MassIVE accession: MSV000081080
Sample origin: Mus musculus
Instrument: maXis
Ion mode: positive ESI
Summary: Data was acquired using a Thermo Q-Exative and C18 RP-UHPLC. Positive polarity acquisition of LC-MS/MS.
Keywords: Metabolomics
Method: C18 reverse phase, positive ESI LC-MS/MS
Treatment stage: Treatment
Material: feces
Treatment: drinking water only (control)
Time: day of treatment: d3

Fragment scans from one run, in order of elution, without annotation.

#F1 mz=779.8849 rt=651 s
- 779.886;100
- 731.841;4
- 731.524;6
- 731.189;4
- 730.020;3
- 702.166;3
- 701.833;3
- 693.466;4
- 668.145;3
- 667.811;7
- 667.460;4
- 655.479;3
- 621.439;3
- 548.872;3
- 548.363;5
- 519.354;3
- 518.358;3
- 504.334;4
- 475.312;4
- 467.317;7
- 461.799;4
- 440.295;4
- 439.298;4
- 438.298;3
- 432.287;4
- 431.794;3
- 431.285;5
- 419.277;3
- 388.252;4
- 342.229;4
- 201.135;4
- 186.127;4
- 177.120;3
- 175.143;3
- 133.093;4
- 117.093;4

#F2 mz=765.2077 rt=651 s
- 765.209;100
- 763.677;3
- 763.211;3
- 761.529;3
- 737.539;3
- 735.521;3
- 717.849;3
- 717.511;3
- 717.176;8
- 716.835;22
- 716.512;7
- 716.174;9
- 701.834;3
- 667.806;6
- 657.457;3
- 626.419;4
- 621.443;3
- 532.360;3
- 505.351;4
- 497.332;3
- 496.340;3
- 489.835;3
- 482.328;3
- 453.308;3
- 449.288;3
- 447.303;4
- 419.277;3
- 410.273;3
- 381.242;3
- 361.233;3
- 313.209;3
- 249.179;4
- 233.188;3
- 197.116;3
- 175.141;3
- 117.096;3

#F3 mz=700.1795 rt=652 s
- 697.158;56
- 696.820;36
- 679.481;43
- 665.470;56
- 622.437;37
- 621.441;68
- 607.420;37
- 605.431;38
- 576.405;48
- 563.392;42
- 549.378;41
- 547.378;63
- 518.359;60
- 505.344;64
- 496.341;44
- 491.333;46
- 489.838;50
- 489.333;42
- 487.338;43
- 467.325;69
- 460.315;38
- 447.307;79
- 438.799;69
- 438.299;70
- 433.290;100
- 431.292;70
- 409.283;86
- 402.270;53
- 389.264;81
- 380.259;96
- 373.250;39
- 342.233;48
- 313.207;52
- 175.137;54
- 117.094;71
- 115.078;49

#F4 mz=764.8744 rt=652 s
- 764.871;100
- 739.510;3
- 717.507;5
- 717.178;13
- 716.837;9
- 716.512;17
- 716.177;8
- 679.492;3
- 642.448;4
- 621.437;3
- 593.408;4
- 584.897;4
- 569.406;4
- 526.855;4
- 526.369;4
- 518.353;3
- 497.337;4
- 482.332;5
- 468.305;5
- 467.321;4
- 453.806;3
- 453.302;4
- 447.305;3
- 439.288;6
- 438.304;3
- 431.290;4
- 424.297;4
- 417.284;5
- 409.278;4
- 405.260;4
- 402.763;4
- 313.207;4
- 289.176;3
- 263.195;4
- 255.172;3
- 117.094;4

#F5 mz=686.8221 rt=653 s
- 686.823;100
- 682.817;3
- 679.485;4
- 668.474;5
- 667.814;7
- 667.478;7
- 621.439;5
- 563.391;5
- 555.405;3
- 554.380;4
- 526.346;3
- 525.862;3
- 505.347;7
- 503.342;3
- 496.344;5
- 467.831;3
- 467.321;6
- 453.307;3
- 447.307;8
- 438.802;5
- 438.298;8
- 417.234;4
- 410.278;4
- 409.772;4
- 409.284;5
- 400.274;4
- 389.266;7
- 380.256;6
- 313.210;5
- 175.138;4
- 157.126;3
- 87.044;4

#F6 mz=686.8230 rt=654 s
- 686.824;100
- 679.480;5
- 667.472;2
- 622.440;2
- 621.439;5
- 603.415;3
- 582.409;2
- 563.393;3
- 505.351;4
- 496.852;4
- 496.340;6
- 495.337;3
- 467.325;3
- 448.307;3
- 447.309;5
- 438.799;4
- 438.302;5
- 409.782;4
- 409.281;4
- 389.267;4
- 380.257;3
- 371.252;2
- 351.234;3
- 322.213;2
- 186.130;4
- 175.139;3
- 117.095;4

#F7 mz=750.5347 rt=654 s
- 750.533;100
- 747.531;3
- 745.459;3
- 731.162;4
- 702.502;6
- 702.162;18
- 701.833;11
- 701.497;18
- 686.807;4
- 622.440;3
- 562.384;3
- 533.876;3
- 489.837;6
- 477.316;4
- 475.317;5
- 467.324;5
- 447.305;5
- 446.801;3
- 446.302;4
- 438.803;5
- 438.299;3
- 424.290;4
- 409.275;4
- 402.010;3
- 380.263;4
- 373.254;3
- 351.236;4
- 321.201;4
- 309.203;3
- 255.168;3
- 191.133;4
- 157.107;4
- 137.110;4
- 87.046;3

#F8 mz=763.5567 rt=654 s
- 760.881;39
- 760.540;33
- 737.517;48
- 724.509;31
- 717.174;56
- 716.837;64
- 716.510;56
- 716.173;100
- 686.817;36
- 679.472;37
- 642.942;36
- 623.418;30
- 621.431;33
- 563.383;35
- 561.375;36
- 547.383;38
- 533.387;29
- 526.354;36
- 507.329;29
- 497.334;34
- 496.328;42
- 468.818;33
- 468.310;34
- 467.818;35
- 467.322;48
- 451.305;30
- 447.306;53
- 438.803;61
- 417.280;33
- 410.766;34
- 410.275;45
- 389.264;40
- 380.758;34
- 247.845;33
- 177.118;45
- 175.140;40

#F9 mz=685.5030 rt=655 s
- 682.481;45
- 679.482;100
- 670.465;26
- 621.443;49
- 564.394;32
- 563.391;42
- 554.389;38
- 506.356;25
- 505.348;49
- 496.848;36
- 496.346;55
- 467.825;44
- 467.322;50
- 466.313;26
- 447.307;57
- 439.299;27
- 438.801;58
- 438.302;92
- 437.289;26
- 409.778;51
- 409.283;54
- 400.778;30
- 389.264;64
- 381.262;26
- 380.260;46
- 371.249;29
- 331.223;40
- 244.174;26
- 233.184;27
- 175.137;31
- 117.095;47
- 108.087;32

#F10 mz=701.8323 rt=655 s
- 701.834;100
- 679.485;1
- 665.463;1
- 621.438;2
- 607.417;2
- 576.403;1
- 563.398;2
- 549.375;2
- 547.381;2
- 525.363;2
- 518.859;1
- 496.844;1
- 489.333;1
- 467.828;1
- 467.323;2
- 460.312;2
- 447.307;2
- 438.801;2
- 438.298;2
- 433.290;2
- 431.793;1
- 431.293;1
- 409.780;2
- 409.280;1
- 402.269;2
- 389.262;2
- 375.248;1
- 371.250;2
- 351.237;2
- 313.206;1
- 179.122;1
- 175.139;1
- 117.094;2

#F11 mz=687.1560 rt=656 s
- 687.156;100
- 685.467;3
- 680.473;2
- 679.480;4
- 667.486;2
- 621.435;4
- 564.398;2
- 563.390;3
- 554.387;3
- 525.864;3
- 525.365;2
- 505.349;5
- 503.333;2
- 496.848;2
- 496.346;4
- 467.322;3
- 447.305;6
- 438.801;3
- 438.300;5
- 429.294;2
- 409.279;4
- 389.264;5
- 381.259;2
- 380.757;2
- 380.256;4
- 371.254;2
- 351.233;4
- 342.228;2
- 313.207;2
- 186.130;2
- 117.094;3

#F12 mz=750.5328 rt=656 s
- 750.531;100
- 702.498;8
- 702.160;9
- 701.833;10
- 701.493;9
- 686.815;3
- 679.489;3
- 621.444;5
- 592.410;3
- 563.389;4
- 562.381;4
- 511.352;3
- 505.352;3
- 504.842;3
- 503.328;3
- 475.826;3
- 475.317;4
- 467.316;4
- 463.306;3
- 453.807;3
- 453.307;3
- 447.305;4
- 446.298;3
- 445.283;3
- 438.299;3
- 417.272;5
- 409.782;3
- 388.248;3
- 380.256;4
- 337.219;2
- 330.207;3
- 255.161;3
- 252.171;3
- 179.124;3
- 175.134;3
- 133.090;3

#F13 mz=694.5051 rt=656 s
- 679.485;41
- 665.459;36
- 607.418;41
- 554.386;38
- 547.885;42
- 525.364;44
- 519.354;40
- 518.354;44
- 517.343;41
- 496.349;36
- 491.334;51
- 489.847;49
- 489.332;54
- 467.322;97
- 460.314;69
- 447.305;66
- 438.296;62
- 432.294;56
- 431.795;54
- 409.278;60
- 402.772;59
- 402.270;85
- 389.261;37
- 380.255;100
- 373.245;73
- 342.224;37
- 313.208;76
- 244.168;37
- 233.180;36
- 208.144;35
- 175.137;54
- 157.104;34
- 117.094;62
- 115.077;37
- 108.089;51
- 99.084;34

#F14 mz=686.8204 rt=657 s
- 686.821;100
- 680.483;2
- 679.479;3
- 622.437;1
- 621.435;3
- 583.413;1
- 563.393;4
- 525.364;2
- 505.350;5
- 496.842;2
- 496.341;3
- 467.823;2
- 467.321;4
- 466.314;1
- 447.306;4
- 439.298;2
- 438.299;5
- 429.290;1
- 409.776;2
- 409.281;4
- 389.262;3
- 380.759;1
- 380.255;4
- 371.251;3
- 351.233;3
- 342.230;1
- 331.216;2
- 313.208;2
- 175.137;2
- 117.096;2

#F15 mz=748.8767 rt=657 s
- 702.832;28
- 702.508;58
- 702.163;90
- 701.831;82
- 701.495;100
- 677.469;31
- 622.442;30
- 621.435;34
- 620.421;35
- 591.405;27
- 562.387;60
- 533.866;36
- 533.357;32
- 525.361;29
- 518.350;26
- 511.347;32
- 504.344;47
- 496.345;42
- 489.338;33
- 475.314;51
- 467.334;29
- 463.308;32
- 460.310;57
- 453.308;31
- 447.302;41
- 446.296;28
- 424.288;39
- 405.261;28
- 389.260;41
- 373.243;29
- 313.206;27
- 252.169;30
- 247.832;29
- 244.173;35
- 186.127;49
- 157.107;30

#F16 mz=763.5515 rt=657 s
- 761.556;47
- 737.514;70
- 716.861;82
- 687.159;54
- 679.479;70
- 584.402;63
- 583.907;46
- 583.417;45
- 554.886;47
- 547.375;51
- 526.355;100
- 525.846;49
- 525.360;54
- 518.357;58
- 497.339;59
- 496.342;71
- 489.341;48
- 469.346;54
- 468.312;76
- 467.809;57
- 467.319;100
- 460.304;54
- 449.283;90
- 439.289;60
- 438.803;45
- 438.302;72
- 431.290;49
- 429.283;60
- 409.768;51
- 402.268;54
- 381.243;47
- 380.255;60
- 333.194;63
- 255.168;50
- 157.126;50
- 117.093;90

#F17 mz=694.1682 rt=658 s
- 665.460;26
- 621.437;31
- 563.390;26
- 549.374;50
- 547.880;29
- 525.364;41
- 518.859;34
- 518.359;29
- 505.347;26
- 496.845;29
- 496.349;45
- 489.833;42
- 489.330;26
- 467.825;33
- 467.322;37
- 460.818;38
- 460.312;91
- 447.305;72
- 439.814;32
- 438.795;26
- 438.298;40
- 433.286;68
- 431.793;38
- 431.290;70
- 424.288;57
- 409.275;63
- 403.259;38
- 402.268;53
- 389.258;27
- 380.256;42
- 375.244;55
- 373.742;39
- 197.124;29
- 175.138;30
- 150.100;29
- 117.095;100

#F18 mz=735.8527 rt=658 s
- 735.853;100
- 716.517;5
- 716.164;4
- 710.487;4
- 709.495;3
- 688.159;4
- 687.824;5
- 687.491;11
- 687.151;19
- 686.820;13
- 667.484;3
- 621.432;6
- 612.433;4
- 554.390;4
- 505.351;3
- 496.338;5
- 489.348;4
- 482.322;4
- 467.322;4
- 447.309;4
- 438.299;4
- 424.282;4
- 419.274;3
- 409.274;7
- 395.769;4
- 395.262;4
- 361.229;3
- 351.224;4
- 255.165;3
- 233.182;3
- 223.819;3
- 205.145;3
- 157.130;4
- 147.107;4
- 117.095;4

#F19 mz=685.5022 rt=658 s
- 680.483;32
- 679.481;54
- 622.438;21
- 621.435;58
- 564.397;29
- 563.390;52
- 554.390;22
- 525.366;43
- 505.352;64
- 496.845;21
- 496.340;52
- 467.826;61
- 467.321;65
- 448.311;23
- 447.304;100
- 438.798;38
- 438.299;57
- 429.292;21
- 409.778;21
- 409.276;76
- 390.267;25
- 389.262;59
- 380.256;53
- 371.251;28
- 351.233;35
- 331.219;25
- 313.207;38
- 244.171;25
- 233.182;24
- 175.140;34
- 157.124;25
- 117.094;43

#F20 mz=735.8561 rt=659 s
- 735.853;100
- 716.180;4
- 709.484;2
- 688.159;4
- 687.830;4
- 687.488;13
- 687.156;14
- 686.815;7
- 679.485;3
- 598.412;2
- 569.902;4
- 554.373;2
- 547.370;2
- 525.863;3
- 525.375;3
- 511.353;8
- 482.322;3
- 467.823;3
- 467.321;3
- 453.811;3
- 453.305;4
- 448.311;3
- 447.307;3
- 438.801;4
- 438.297;3
- 424.287;5
- 409.275;6
- 395.261;4
- 389.265;3
- 380.251;3
- 351.734;3
- 331.220;4
- 233.178;3
- 186.124;2
- 175.138;3
- 99.085;4

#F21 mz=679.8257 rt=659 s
- 661.474;16
- 621.441;34
- 583.404;24
- 564.388;20
- 563.391;28
- 554.892;16
- 525.867;20
- 525.364;30
- 505.350;32
- 503.336;19
- 496.847;26
- 496.341;39
- 495.343;21
- 467.825;27
- 467.323;47
- 458.325;17
- 449.309;15
- 448.309;16
- 447.305;60
- 438.803;27
- 438.301;55
- 409.779;20
- 409.279;48
- 400.271;16
- 390.263;31
- 389.263;37
- 380.254;100
- 371.251;30
- 351.236;19
- 331.220;21
- 313.209;24
- 273.193;18
- 175.138;28
- 157.126;15
- 117.094;32
- 87.047;15

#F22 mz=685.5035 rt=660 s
- 680.483;45
- 679.482;77
- 622.444;32
- 621.437;93
- 574.404;26
- 564.393;33
- 563.392;86
- 554.386;41
- 525.865;34
- 525.365;61
- 505.352;86
- 496.844;50
- 496.347;66
- 467.824;44
- 467.323;74
- 448.311;30
- 447.306;100
- 438.804;43
- 438.300;82
- 409.779;26
- 409.279;88
- 400.273;25
- 389.262;99
- 380.758;40
- 380.258;66
- 351.234;27
- 331.221;27
- 313.209;29
- 233.181;27
- 186.129;34
- 175.139;32
- 117.094;43

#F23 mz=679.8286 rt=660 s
- 621.434;29
- 603.427;20
- 583.906;20
- 555.387;28
- 554.386;32
- 526.362;20
- 525.365;41
- 505.350;43
- 497.347;30
- 496.847;31
- 496.344;32
- 467.820;61
- 467.319;40
- 466.320;23
- 448.308;24
- 447.307;92
- 439.301;20
- 438.806;34
- 438.301;100
- 437.296;23
- 409.784;40
- 409.280;58
- 389.269;61
- 380.759;30
- 380.254;67
- 371.251;36
- 351.235;50
- 322.212;23
- 313.211;24
- 233.181;21
- 186.129;36
- 175.139;55
- 157.125;28
- 157.110;23
- 117.094;31
- 99.081;23

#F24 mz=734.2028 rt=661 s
- 731.176;15
- 730.865;11
- 709.491;16
- 688.163;21
- 687.820;37
- 687.489;61
- 687.156;88
- 686.819;100
- 621.436;12
- 598.412;12
- 583.919;14
- 554.387;13
- 547.374;13
- 540.373;14
- 511.850;11
- 511.353;11
- 505.345;15
- 496.345;22
- 482.830;11
- 482.328;14
- 467.320;23
- 453.307;18
- 447.305;12
- 438.799;13
- 438.298;13
- 419.273;21
- 409.277;13
- 395.263;13
- 389.265;20
- 361.230;26
- 313.210;14
- 233.184;11
- 186.130;14
- 175.140;14
- 172.115;12
- 117.095;17

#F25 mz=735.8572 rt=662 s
- 735.858;100
- 709.488;1
- 687.830;2
- 687.492;5
- 687.159;6
- 686.819;2
- 679.492;2
- 622.439;1
- 569.392;2
- 563.397;2
- 554.394;2
- 540.373;2
- 511.352;3
- 505.348;1
- 482.831;1
- 482.335;1
- 467.830;2
- 467.320;1
- 453.807;1
- 453.305;2
- 447.307;2
- 438.298;2
- 431.294;1
- 424.787;1
- 424.282;2
- 419.273;1
- 409.280;2
- 395.266;1
- 389.265;2
- 366.742;1
- 366.240;1
- 361.231;1
- 233.181;2
- 175.137;2
- 157.106;2
- 117.093;2

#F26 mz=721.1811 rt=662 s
- 721.179;100
- 719.508;12
- 717.324;6
- 701.828;9
- 701.501;9
- 685.459;6
- 679.469;6
- 643.917;6
- 608.432;6
- 591.409;6
- 579.394;6
- 563.389;6
- 525.357;14
- 505.346;10
- 497.343;7
- 496.835;7
- 496.339;8
- 467.824;7
- 445.275;8
- 434.982;7
- 431.286;10
- 429.316;6
- 422.799;6
- 409.282;10
- 408.765;6
- 372.752;6
- 371.250;7
- 313.212;10
- 273.183;7
- 215.146;6
- 175.139;10
- 157.129;21
- 133.092;8
- 117.094;12
- 115.079;7
- 108.090;10

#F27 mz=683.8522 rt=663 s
- 680.485;44
- 679.479;75
- 622.441;28
- 621.438;80
- 563.393;61
- 554.386;32
- 525.866;36
- 525.369;32
- 506.354;34
- 505.353;73
- 496.850;29
- 496.344;54
- 467.826;62
- 467.324;82
- 448.309;41
- 447.307;87
- 438.802;41
- 438.300;70
- 429.292;24
- 409.781;48
- 409.280;100
- 400.277;26
- 390.265;30
- 389.262;70
- 380.257;46
- 371.250;32
- 351.736;24
- 351.237;60
- 331.219;44
- 322.215;25
- 313.206;36
- 233.182;26
- 215.150;29
- 186.130;52
- 175.139;35
- 117.095;40

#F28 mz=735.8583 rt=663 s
- 735.857;100
- 709.490;2
- 688.500;1
- 687.823;1
- 687.488;6
- 687.155;4
- 686.822;5
- 679.481;2
- 651.449;1
- 583.405;2
- 569.893;1
- 569.391;2
- 554.390;1
- 540.370;2
- 525.362;1
- 511.854;2
- 511.348;2
- 482.832;2
- 482.331;2
- 467.327;1
- 453.808;1
- 453.304;3
- 424.784;2
- 424.282;2
- 419.274;3
- 409.277;2
- 395.263;2
- 380.260;2
- 351.240;1
- 337.226;1
- 186.131;2
- 175.140;2

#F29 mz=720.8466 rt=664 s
- 720.845;100
- 701.828;4
- 701.496;6
- 685.725;4
- 685.501;5
- 679.472;4
- 563.401;4
- 545.386;3
- 518.354;5
- 505.349;4
- 497.339;4
- 492.334;3
- 491.331;4
- 460.812;4
- 447.308;4
- 438.306;3
- 433.284;6
- 431.787;4
- 431.293;3
- 411.936;3
- 409.782;3
- 409.275;3
- 389.265;4
- 380.256;3
- 375.253;5
- 373.254;4
- 364.247;4
- 344.232;6
- 321.210;3
- 313.214;3
- 175.140;4
- 87.046;5

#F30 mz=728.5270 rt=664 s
- 726.180;30
- 706.191;24
- 705.486;28
- 702.175;23
- 687.483;59
- 687.155;50
- 686.825;100
- 627.423;24
- 607.418;21
- 569.891;28
- 569.385;23
- 563.396;24
- 540.874;21
- 540.373;29
- 525.862;21
- 518.357;28
- 511.351;40
- 482.826;23
- 482.327;28
- 467.315;28
- 453.308;23
- 452.295;23
- 447.299;26
- 419.276;30
- 409.277;28
- 395.266;52
- 380.770;47
- 361.231;24
- 313.209;25
- 303.185;21
- 215.153;21
- 186.126;28
- 158.133;25
- 157.129;25
- 147.109;26
- 117.092;36

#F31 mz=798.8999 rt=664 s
- 798.897;100
- 785.593;6
- 775.174;7
- 751.866;9
- 750.864;15
- 750.193;9
- 745.185;7
- 736.525;11
- 715.171;6
- 710.494;6
- 707.430;6
- 702.495;6
- 687.494;11
- 687.149;14
- 686.821;9
- 686.573;7
- 642.944;8
- 628.923;7
- 583.916;9
- 569.887;6
- 561.377;8
- 554.393;6
- 505.352;8
- 497.358;10
- 468.818;6
- 395.271;10
- 380.256;6
- 377.225;6
- 361.226;9
- 347.376;6
- 322.191;9
- 321.207;6
- 245.182;6
- 180.113;6
- 148.990;6
- 115.079;8

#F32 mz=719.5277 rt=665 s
- 716.508;50
- 679.481;54
- 621.442;61
- 607.425;96
- 547.378;64
- 525.863;46
- 518.360;55
- 496.842;55
- 491.338;59
- 489.836;48
- 489.326;79
- 488.845;45
- 467.327;53
- 460.812;79
- 460.314;55
- 447.307;56
- 431.289;60
- 409.275;58
- 402.771;45
- 402.273;100
- 400.269;43
- 389.260;88
- 375.249;74
- 373.251;43
- 371.251;54
- 344.221;49
- 342.239;67
- 331.218;48
- 322.215;45
- 266.185;47
- 243.173;54
- 186.131;48
- 157.106;42
- 117.094;65
- 108.090;58
- 99.082;50

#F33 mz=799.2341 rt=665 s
- 799.232;100
- 793.984;4
- 751.531;6
- 750.867;6
- 750.544;17
- 750.191;6
- 735.850;8
- 735.748;4
- 722.506;4
- 720.840;8
- 709.470;4
- 687.487;6
- 687.156;6
- 642.963;4
- 583.406;4
- 563.408;4
- 555.368;5
- 547.378;4
- 533.379;5
- 519.346;7
- 461.808;4
- 461.294;5
- 447.305;5
- 438.301;10
- 424.285;4
- 410.782;4
- 409.784;6
- 377.225;4
- 366.244;4
- 345.208;4
- 333.208;5
- 330.215;4
- 281.196;5
- 117.094;7
- 97.070;4
- 87.047;5

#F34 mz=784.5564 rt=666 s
- 784.557;100
- 764.380;4
- 753.538;4
- 744.998;5
- 743.523;5
- 737.534;4
- 736.533;11
- 736.187;14
- 735.857;17
- 735.524;8
- 722.500;4
- 721.519;5
- 720.846;4
- 706.500;5
- 687.492;9
- 686.828;5
- 679.490;5
- 621.450;5
- 607.414;4
- 591.417;5
- 555.377;4
- 535.363;6
- 516.374;5
- 504.335;5
- 481.170;4
- 453.804;4
- 453.296;4
- 439.783;6
- 402.262;5
- 395.277;4
- 391.245;5
- 388.752;4
- 382.265;6
- 347.218;5
- 342.796;4
- 146.080;4

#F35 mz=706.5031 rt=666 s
- 706.504;100
- 702.845;5
- 687.822;10
- 687.495;21
- 687.152;19
- 686.820;32
- 680.489;8
- 677.477;5
- 621.426;6
- 555.393;6
- 554.388;12
- 525.360;5
- 505.352;8
- 496.342;7
- 495.343;7
- 467.322;7
- 466.311;6
- 447.301;12
- 438.296;13
- 429.285;5
- 410.290;6
- 409.280;8
- 389.260;13
- 371.258;6
- 331.219;6
- 312.709;5
- 215.152;6
- 175.139;6
- 155.080;6
- 117.089;7
- 87.052;5

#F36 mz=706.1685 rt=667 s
- 706.170;100
- 703.177;5
- 702.496;4
- 702.420;3
- 687.821;4
- 687.486;8
- 687.152;18
- 686.817;12
- 679.480;6
- 621.431;4
- 583.400;4
- 563.401;4
- 554.384;4
- 545.378;5
- 505.351;5
- 496.856;4
- 496.341;7
- 467.823;7
- 447.304;6
- 445.288;6
- 439.305;5
- 438.798;5
- 438.304;4
- 410.288;4
- 409.767;4
- 389.260;11
- 380.254;5
- 351.233;4
- 342.735;4
- 215.150;7
- 175.138;5
- 157.127;3
- 117.093;6
- 101.097;4

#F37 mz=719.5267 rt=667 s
- 680.491;56
- 665.470;51
- 621.436;47
- 563.393;43
- 554.383;49
- 549.379;42
- 547.380;45
- 518.355;46
- 496.846;45
- 496.341;47
- 491.334;76
- 489.838;66
- 489.335;62
- 467.320;46
- 460.818;44
- 460.317;100
- 459.325;42
- 447.311;39
- 438.301;71
- 433.292;63
- 431.291;54
- 409.278;51
- 402.267;55
- 393.264;53
- 389.261;89
- 380.768;36
- 380.254;44
- 375.246;57
- 373.758;48
- 373.246;41
- 186.130;85

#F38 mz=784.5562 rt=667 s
- 784.556;100
- 745.046;4
- 739.496;4
- 737.527;4
- 737.223;5
- 736.528;5
- 736.186;9
- 735.857;17
- 735.532;9
- 721.521;6
- 721.182;4
- 706.500;5
- 687.155;4
- 681.444;4
- 643.448;5
- 641.974;5
- 620.924;4
- 591.399;4
- 584.395;5
- 563.399;8
- 535.347;5
- 525.875;4
- 505.350;4
- 467.823;4
- 460.817;5
- 446.301;4
- 438.799;6
- 424.283;6
- 409.280;5
- 391.242;5
- 389.257;6
- 351.230;4
- 277.213;4
- 176.795;5
- 172.114;4
- 99.088;4

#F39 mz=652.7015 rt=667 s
- 652.706;100
- 649.448;35
- 649.113;24
- 635.455;23
- 618.768;24
- 595.399;39
- 591.457;23
- 589.187;27
- 583.291;31
- 578.446;30
- 563.367;23
- 555.799;24
- 540.368;23
- 526.865;36
- 526.359;28
- 511.357;24
- 502.962;28
- 490.332;25
- 483.320;26
- 471.287;25
- 459.298;26
- 457.306;25
- 446.303;23
- 439.289;31
- 438.288;24
- 425.269;32
- 417.270;24
- 402.773;26
- 363.206;24
- 359.231;23
- 352.720;26
- 337.220;25
- 254.090;27
- 221.139;25
- 188.102;32
- 107.966;23

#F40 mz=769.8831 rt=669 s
- 769.881;100
- 766.228;5
- 765.237;5
- 763.638;5
- 751.518;5
- 737.993;5
- 737.528;5
- 722.170;6
- 721.855;7
- 721.622;5
- 721.519;13
- 721.185;14
- 720.844;19
- 706.167;8
- 632.947;5
- 621.447;5
- 591.910;6
- 583.392;5
- 547.896;7
- 533.871;6
- 504.337;6
- 496.844;7
- 491.336;6
- 475.327;7
- 467.320;9
- 446.297;9
- 418.282;5
- 417.778;8
- 409.283;7
- 405.260;5
- 347.215;5
- 331.218;5
- 288.196;5
- 165.105;10
- 157.127;6
- 137.113;6
